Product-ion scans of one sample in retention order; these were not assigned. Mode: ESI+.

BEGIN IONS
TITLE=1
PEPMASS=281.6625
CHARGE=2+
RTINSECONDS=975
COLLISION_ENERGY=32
57.0702 96
104.1070 234
112.9910 189
120.5192 130
129.5246 345
148.5324 999
157.5376 778
164.5455 175
184.0736 356
240.0985 126
250.1783 155
272.6583 236
281.6630 719
341.2342 99
END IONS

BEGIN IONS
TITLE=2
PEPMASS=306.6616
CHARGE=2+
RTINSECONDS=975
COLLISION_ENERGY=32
57.0702 550
71.0857 571
85.1012 341
95.0856 432
104.1069 405
186.0307 283
240.0997 999
256.0128 662
259.0015 471
290.1479 438
312.0266 345
314.0297 939
315.0283 589
333.0384 376
END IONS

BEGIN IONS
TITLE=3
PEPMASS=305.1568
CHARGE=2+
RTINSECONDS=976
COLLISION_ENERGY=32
57.0701 223
71.0857 213
104.1070 182
149.5487 214
202.8732 293
218.8681 309
220.8837 423
240.0992 242
256.0034 623
289.6477 507
305.1585 999
308.9729 182
312.0297 425
330.0401 287
END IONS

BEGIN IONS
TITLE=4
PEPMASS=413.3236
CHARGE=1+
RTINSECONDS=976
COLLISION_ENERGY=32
91.0544 218
171.0045 131
189.0146 365
219.0160 112
231.0150 173
245.0319 300
259.0487 212
273.0640 115
301.1421 999
END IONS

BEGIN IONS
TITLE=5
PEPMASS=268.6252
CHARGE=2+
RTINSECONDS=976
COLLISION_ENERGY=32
57.0702 297
71.0858 237
81.0701 134
85.1013 134
95.0859 269
97.1012 114
108.9595 128
109.1012 156
195.9465 263
200.8975 112
211.9607 247
212.9584 245
213.9557 999
226.9395 208
END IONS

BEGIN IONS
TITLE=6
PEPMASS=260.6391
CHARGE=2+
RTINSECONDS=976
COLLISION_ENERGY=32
136.9306 459
154.9415 329
192.9578 177
210.9690 255
216.0413 199
219.8756 546
220.8827 336
228.9393 177
228.9799 180
246.0523 354
247.0505 247
459.2194 249
477.2294 999
478.2316 197
END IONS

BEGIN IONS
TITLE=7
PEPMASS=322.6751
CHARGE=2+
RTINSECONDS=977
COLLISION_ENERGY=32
57.0700 182
71.0855 200
72.9374 222
95.0857 177
190.8730 410
206.8679 239
208.8833 793
218.8674 141
240.1001 364
256.0243 382
290.9225 228
308.9348 999
314.0301 739
332.0392 173
END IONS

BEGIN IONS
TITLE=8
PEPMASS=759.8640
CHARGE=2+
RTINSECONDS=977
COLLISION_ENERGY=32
184.0735 595
405.8743 116
435.9232 118
439.9166 307
453.9228 106
577.4177 84
584.9080 78
596.8965 180
597.8966 90
598.8901 999
599.8923 320
701.4077 90
757.8649 221
920.8307 108
END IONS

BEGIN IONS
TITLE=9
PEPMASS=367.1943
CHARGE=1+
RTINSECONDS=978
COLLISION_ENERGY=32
56.9651 47
71.9514 14
98.9747 11
105.0017 19
123.0114 9
191.0358 12
197.0480 8
209.0483 21
219.0658 11
231.0675 10
237.0773 14
249.0771 12
338.9282 9
367.1919 999
END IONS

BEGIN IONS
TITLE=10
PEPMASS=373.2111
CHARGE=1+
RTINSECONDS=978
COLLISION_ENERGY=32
184.0732 9
283.2640 55
284.2664 21
373.2094 999
END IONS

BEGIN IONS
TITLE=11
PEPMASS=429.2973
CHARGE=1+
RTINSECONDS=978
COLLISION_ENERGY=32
73.0468 10
95.0863 7
184.0751 12
305.2191 9
312.2003 8
359.0296 14
411.3016 9
429.2985 999
END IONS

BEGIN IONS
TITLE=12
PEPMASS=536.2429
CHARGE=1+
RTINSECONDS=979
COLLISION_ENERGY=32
66.9046 43
80.9481 67
163.0685 48
195.9459 252
213.9562 999
226.9420 106
269.9827 563
298.3454 74
339.2495 476
340.2527 89
END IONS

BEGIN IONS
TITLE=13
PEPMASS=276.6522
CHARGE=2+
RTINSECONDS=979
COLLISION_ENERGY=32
72.9371 501
84.9377 150
147.9907 348
190.8746 386
191.8824 202
206.8692 254
207.8777 140
208.8831 999
209.8898 153
220.8803 127
224.8800 197
235.1693 906
236.8801 208
477.2297 218
END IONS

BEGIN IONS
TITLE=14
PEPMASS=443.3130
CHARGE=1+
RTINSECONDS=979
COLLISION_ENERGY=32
443.3135 999
END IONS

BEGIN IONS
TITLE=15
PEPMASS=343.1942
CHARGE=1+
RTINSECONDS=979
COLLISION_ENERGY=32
56.9649 36
71.9520 23
95.0846 8
105.0004 10
110.9754 10
153.0221 8
183.0331 11
193.0540 8
211.0648 9
240.2332 14
283.2645 18
284.2634 10
294.9594 10
343.1945 999
END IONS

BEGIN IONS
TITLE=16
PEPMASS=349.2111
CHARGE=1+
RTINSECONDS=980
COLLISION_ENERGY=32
139.0160 186
200.8770 213
216.8733 282
218.8928 227
272.9829 999
302.9473 285
320.9561 472
END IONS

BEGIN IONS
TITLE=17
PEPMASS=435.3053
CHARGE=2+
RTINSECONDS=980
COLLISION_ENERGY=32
86.0963 131
125.0004 49
181.0540 37
184.0735 999
185.0775 42
195.0689 30
256.0023 126
259.0032 34
264.2689 282
265.2740 64
425.8017 380
426.3023 146
426.8011 228
668.5240 35
END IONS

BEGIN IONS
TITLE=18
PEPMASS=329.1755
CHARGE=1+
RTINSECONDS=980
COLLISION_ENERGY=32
61.0311 94
63.0812 79
81.0702 103
95.0863 86
98.9844 565
145.1023 122
147.1188 112
174.9942 144
176.9889 101
329.1738 999
END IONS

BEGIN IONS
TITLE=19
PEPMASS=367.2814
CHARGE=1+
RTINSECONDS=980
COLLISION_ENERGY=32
81.0699 6
86.0968 8
95.0853 9
255.0895 10
273.1027 25
291.1119 8
303.2144 7
321.2277 12
333.1512 37
335.1666 239
335.2576 10
336.1749 6
338.9341 10
367.2835 999
END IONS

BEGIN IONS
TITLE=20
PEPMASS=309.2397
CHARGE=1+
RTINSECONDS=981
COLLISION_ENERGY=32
72.9372 465
84.9367 128
190.8729 404
191.8784 149
206.8678 323
208.8832 999
209.8829 110
218.8650 136
224.8770 149
236.8757 138
252.8713 119
262.8923 381
276.9460 127
294.9586 347
END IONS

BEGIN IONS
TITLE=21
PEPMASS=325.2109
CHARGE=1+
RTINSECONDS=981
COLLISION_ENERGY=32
67.9348 119
80.9478 95
84.9372 114
202.8735 476
203.8785 118
218.8688 337
219.8734 89
220.8834 494
278.9407 215
290.9609 262
296.9516 423
308.9733 286
314.9633 226
325.2069 999
END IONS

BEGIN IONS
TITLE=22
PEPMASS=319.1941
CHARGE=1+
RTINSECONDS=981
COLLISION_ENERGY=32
51.9403 110
67.9351 142
84.9377 140
201.8645 175
202.8732 714
203.8781 171
216.8914 98
218.8675 666
219.8726 211
220.8839 999
221.8840 129
234.9001 158
304.9408 308
319.1954 395
END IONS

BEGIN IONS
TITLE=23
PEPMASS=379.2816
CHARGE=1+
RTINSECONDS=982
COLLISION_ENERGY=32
379.2815 999
END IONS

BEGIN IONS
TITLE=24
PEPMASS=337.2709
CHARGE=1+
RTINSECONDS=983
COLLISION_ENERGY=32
72.9374 99
189.0066 186
201.8684 116
202.8735 397
208.8866 117
218.8676 581
219.8752 112
220.8838 372
242.9073 101
290.9648 300
308.9788 315
333.1515 203
335.1676 999
337.2701 911
END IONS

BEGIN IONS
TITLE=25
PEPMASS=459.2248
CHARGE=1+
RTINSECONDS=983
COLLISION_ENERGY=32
50.9225 277
51.0309 172
51.0400 157
166.9849 185
195.9444 110
213.9561 172
231.0178 150
245.0306 394
259.0476 253
339.2897 140
413.2203 999
END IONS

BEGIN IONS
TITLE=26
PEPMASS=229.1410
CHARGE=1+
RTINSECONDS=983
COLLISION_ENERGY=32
64.9364 220
67.9351 261
125.0227 273
131.0884 260
136.9543 999
159.1160 272
182.9634 303
185.0297 720
196.9561 501
197.0407 325
197.0807 404
214.9663 565
215.0401 787
218.8695 687
END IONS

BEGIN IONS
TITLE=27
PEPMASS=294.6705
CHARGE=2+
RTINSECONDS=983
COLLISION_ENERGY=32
69.0701 458
72.9373 498
109.1022 433
148.5329 553
157.5388 577
203.8743 427
208.8843 722
221.8839 359
236.8796 637
250.8949 498
263.0864 442
266.8239 732
285.6636 390
294.6707 999
END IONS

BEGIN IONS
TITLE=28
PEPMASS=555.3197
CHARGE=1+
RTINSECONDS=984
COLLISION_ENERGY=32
275.1315 238
319.1211 354
337.1302 916
361.1656 409
429.2623 224
445.2600 670
447.2737 402
463.2718 588
491.2652 706
509.2801 999
523.2913 692
527.2839 473
541.3012 700
555.3273 307
END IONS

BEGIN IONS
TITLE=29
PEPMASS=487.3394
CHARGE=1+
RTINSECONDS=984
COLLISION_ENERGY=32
80.9486 10
120.9669 21
321.2469 11
367.3293 26
469.2918 17
487.3457 999
END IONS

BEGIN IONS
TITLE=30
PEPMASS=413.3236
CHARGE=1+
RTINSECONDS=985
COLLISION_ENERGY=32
131.0005 282
157.0170 202
166.9846 208
167.0363 185
181.0525 251
189.0080 239
195.0671 184
231.0159 631
237.1133 190
245.0317 999
259.0458 418
273.0647 261
287.0759 282
301.1466 438
END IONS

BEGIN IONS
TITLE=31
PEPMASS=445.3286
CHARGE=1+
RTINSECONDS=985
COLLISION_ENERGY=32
69.0700 384
73.0460 384
80.9479 500
95.0844 512
149.0465 436
192.9837 440
274.3181 401
325.1999 399
327.2883 437
359.0314 999
409.2824 532
413.2867 576
427.3062 396
END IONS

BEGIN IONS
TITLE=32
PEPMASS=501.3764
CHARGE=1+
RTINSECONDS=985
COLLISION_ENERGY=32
57.0707 9
76.0255 8
80.9477 15
275.1312 10
372.8282 14
501.3790 999
END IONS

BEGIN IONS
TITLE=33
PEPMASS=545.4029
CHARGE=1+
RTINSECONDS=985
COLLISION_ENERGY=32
208.2394 9
302.7803 13
545.4039 999
END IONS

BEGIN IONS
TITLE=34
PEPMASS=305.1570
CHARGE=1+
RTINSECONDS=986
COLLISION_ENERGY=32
51.9404 53
67.9351 88
201.8656 130
202.8735 277
203.8801 77
216.8908 41
218.8683 329
219.8737 117
220.8840 430
221.8847 41
234.8999 66
242.9037 50
290.9618 121
305.1589 999
END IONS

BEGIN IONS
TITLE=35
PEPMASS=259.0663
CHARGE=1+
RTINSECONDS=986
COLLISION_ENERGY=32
67.9352 49
80.9484 67
82.9454 104
167.0202 106
183.0157 48
185.0295 265
197.0307 137
201.0258 88
215.0404 978
218.8699 123
219.8773 91
227.0512 104
231.0350 49
245.0505 999
END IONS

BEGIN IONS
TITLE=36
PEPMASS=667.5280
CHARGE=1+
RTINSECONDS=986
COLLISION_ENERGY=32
80.9479 17
95.0853 13
146.9840 10
166.8681 15
184.0742 93
185.0788 13
270.2814 21
302.7540 13
302.8239 15
313.2759 29
355.2662 20
411.2825 12
667.5298 999
END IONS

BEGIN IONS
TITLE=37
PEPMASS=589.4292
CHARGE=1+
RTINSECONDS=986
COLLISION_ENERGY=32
80.9480 25
112.9929 25
481.2217 25
589.4305 999
END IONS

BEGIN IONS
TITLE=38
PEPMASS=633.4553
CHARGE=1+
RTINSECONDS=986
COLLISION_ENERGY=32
80.9481 999
185.8860 915
321.2141 980
END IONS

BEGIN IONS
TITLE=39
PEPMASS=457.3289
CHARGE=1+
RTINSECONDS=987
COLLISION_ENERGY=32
73.0116 11
215.7531 12
302.7553 13
302.8230 13
439.3247 23
457.3330 999
END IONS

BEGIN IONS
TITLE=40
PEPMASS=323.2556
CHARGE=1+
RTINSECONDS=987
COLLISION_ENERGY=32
72.9372 283
84.9379 190
190.8730 421
191.8784 142
206.8675 265
208.8834 999
209.8851 139
218.8668 155
220.8840 159
224.8778 193
248.8745 116
290.9220 181
308.9353 670
323.2553 505
END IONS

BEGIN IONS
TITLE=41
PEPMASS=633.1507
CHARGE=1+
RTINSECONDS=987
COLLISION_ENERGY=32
82.9447 25
84.9156 24
633.1501 999
END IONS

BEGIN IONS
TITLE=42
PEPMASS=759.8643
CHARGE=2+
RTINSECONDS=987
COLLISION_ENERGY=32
184.0736 754
185.0762 80
405.8729 115
435.9179 102
437.9168 75
439.9164 352
453.9279 112
584.9033 83
596.8948 178
597.9040 80
598.8907 999
599.8940 300
757.8642 235
920.8361 113
END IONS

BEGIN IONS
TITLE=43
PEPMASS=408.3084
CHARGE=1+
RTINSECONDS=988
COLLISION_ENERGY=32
80.9477 119
81.0188 759
94.0269 299
113.0074 95
136.0739 94
150.0906 136
164.1072 107
178.1219 92
206.1521 163
236.1638 251
248.1614 144
250.1776 999
266.1742 275
408.3091 444
END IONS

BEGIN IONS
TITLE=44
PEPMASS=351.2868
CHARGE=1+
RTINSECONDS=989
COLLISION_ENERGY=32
201.8660 152
202.8736 763
203.8787 145
218.8679 734
219.8698 182
220.8843 719
230.8699 144
258.8640 116
274.9775 177
304.9424 759
305.9432 130
322.9559 999
323.9519 179
340.9659 124
END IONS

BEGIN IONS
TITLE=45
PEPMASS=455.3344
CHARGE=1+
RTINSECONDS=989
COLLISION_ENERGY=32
80.9474 40
411.8658 55
437.3085 42
441.9126 37
455.3318 999
END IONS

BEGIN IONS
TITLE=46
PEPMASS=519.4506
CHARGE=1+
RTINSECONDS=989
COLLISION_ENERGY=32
86.0969 332
195.9471 999
213.9543 533
457.1807 305
477.2055 463
END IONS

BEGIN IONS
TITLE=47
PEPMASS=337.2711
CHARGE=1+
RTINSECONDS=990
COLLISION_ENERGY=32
67.9348 11
202.8734 72
203.8769 13
216.8899 15
218.8680 76
219.8722 14
220.8848 46
230.8693 17
258.8629 15
272.9518 14
290.9650 51
308.9776 36
322.9109 11
337.2710 999
END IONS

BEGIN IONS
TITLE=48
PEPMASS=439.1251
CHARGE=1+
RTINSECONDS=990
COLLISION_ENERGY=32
86.0965 17
184.0734 76
302.7879 20
439.1235 999
END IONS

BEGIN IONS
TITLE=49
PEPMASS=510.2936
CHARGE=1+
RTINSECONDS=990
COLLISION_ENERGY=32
62.9818 44
104.1075 14
124.9377 228
142.9475 17
167.9800 644
182.9798 20
184.0732 18
185.9898 25
226.0212 24
449.2402 999
449.3620 19
467.2501 24
478.2081 19
510.2928 767
END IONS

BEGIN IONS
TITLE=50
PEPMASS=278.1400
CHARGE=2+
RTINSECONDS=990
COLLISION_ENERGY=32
72.9376 67
149.9866 58
175.9907 45
190.0036 85
208.8843 65
209.8845 88
216.9545 107
229.9398 63
236.1729 56
246.0312 149
263.9860 47
264.0409 999
282.0508 126
480.2057 57
END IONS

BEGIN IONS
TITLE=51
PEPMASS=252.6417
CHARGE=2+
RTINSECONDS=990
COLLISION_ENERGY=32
87.0806 241
95.0856 114
98.9843 479
99.0806 201
141.0548 298
175.0057 138
179.1057 114
180.9255 135
195.9128 240
196.9202 141
197.1173 999
210.8854 128
220.0166 124
461.2365 129
END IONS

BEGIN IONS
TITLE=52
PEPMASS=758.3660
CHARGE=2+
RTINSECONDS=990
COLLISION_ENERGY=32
125.0002 54
184.0735 999
405.8757 49
435.9209 42
437.9197 40
439.9138 111
453.9323 42
596.8968 145
598.8917 304
599.8943 134
755.8753 42
916.8530 56
917.8336 59
918.8289 51
END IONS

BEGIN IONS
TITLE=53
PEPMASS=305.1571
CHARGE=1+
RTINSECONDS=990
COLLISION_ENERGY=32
51.9403 40
67.9351 84
201.8662 104
202.8736 264
203.8804 58
216.8906 42
218.8681 312
219.8745 108
220.8839 390
221.8851 38
234.8987 59
242.9041 47
290.9620 100
305.1589 999
END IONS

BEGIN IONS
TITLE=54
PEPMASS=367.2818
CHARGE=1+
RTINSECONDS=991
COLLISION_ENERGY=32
80.9471 28
86.0964 66
138.9071 21
163.0143 22
209.0501 43
227.0614 124
245.0703 220
259.0938 26
263.0819 63
302.7562 24
320.9313 26
338.9327 51
367.2819 999
END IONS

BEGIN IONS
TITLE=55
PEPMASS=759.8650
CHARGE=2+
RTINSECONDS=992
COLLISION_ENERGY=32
184.0737 999
185.0775 97
405.8722 75
435.9205 77
439.9167 247
453.9320 82
584.9014 63
596.9003 123
597.9055 59
598.8917 762
599.8925 225
600.8873 56
757.8647 163
920.8410 71
END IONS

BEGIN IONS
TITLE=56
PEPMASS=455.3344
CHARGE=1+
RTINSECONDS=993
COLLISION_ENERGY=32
50.5893 30
50.5954 14
113.8435 6
455.3340 999
END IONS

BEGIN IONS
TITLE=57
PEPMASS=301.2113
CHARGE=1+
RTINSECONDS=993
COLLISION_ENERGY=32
141.0906 8
189.0057 9
214.9069 10
240.2326 9
301.2124 999
END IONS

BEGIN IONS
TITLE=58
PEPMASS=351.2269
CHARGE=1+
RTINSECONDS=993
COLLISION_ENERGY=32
67.9348 16
200.8583 18
201.8633 19
202.8732 101
203.8771 16
218.8692 81
220.8836 44
230.8663 16
274.9789 28
286.9303 24
304.9418 127
322.9549 103
323.9488 15
351.2268 999
END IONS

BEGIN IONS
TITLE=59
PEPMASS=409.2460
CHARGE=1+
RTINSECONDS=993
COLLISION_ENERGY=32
81.0188 255
131.0012 124
158.9950 278
170.9961 208
173.0105 374
174.9901 298
185.0120 145
187.0279 134
189.0057 309
251.1815 145
313.1666 704
331.1778 999
345.1938 159
349.1884 518
END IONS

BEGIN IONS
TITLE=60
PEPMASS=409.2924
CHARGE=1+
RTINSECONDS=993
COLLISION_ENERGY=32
81.0186 96
158.9949 93
170.9953 70
173.0104 126
174.9898 94
185.0123 53
187.0259 41
189.0064 89
251.1808 68
313.1663 270
331.1773 387
345.1966 57
349.1866 177
409.2934 999
END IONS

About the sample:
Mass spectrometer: Thermo Q Exactive HF-X Orbitrap
Preparation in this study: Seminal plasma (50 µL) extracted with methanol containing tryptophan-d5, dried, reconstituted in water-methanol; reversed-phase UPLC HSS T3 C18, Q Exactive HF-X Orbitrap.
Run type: pooled QC
Sample: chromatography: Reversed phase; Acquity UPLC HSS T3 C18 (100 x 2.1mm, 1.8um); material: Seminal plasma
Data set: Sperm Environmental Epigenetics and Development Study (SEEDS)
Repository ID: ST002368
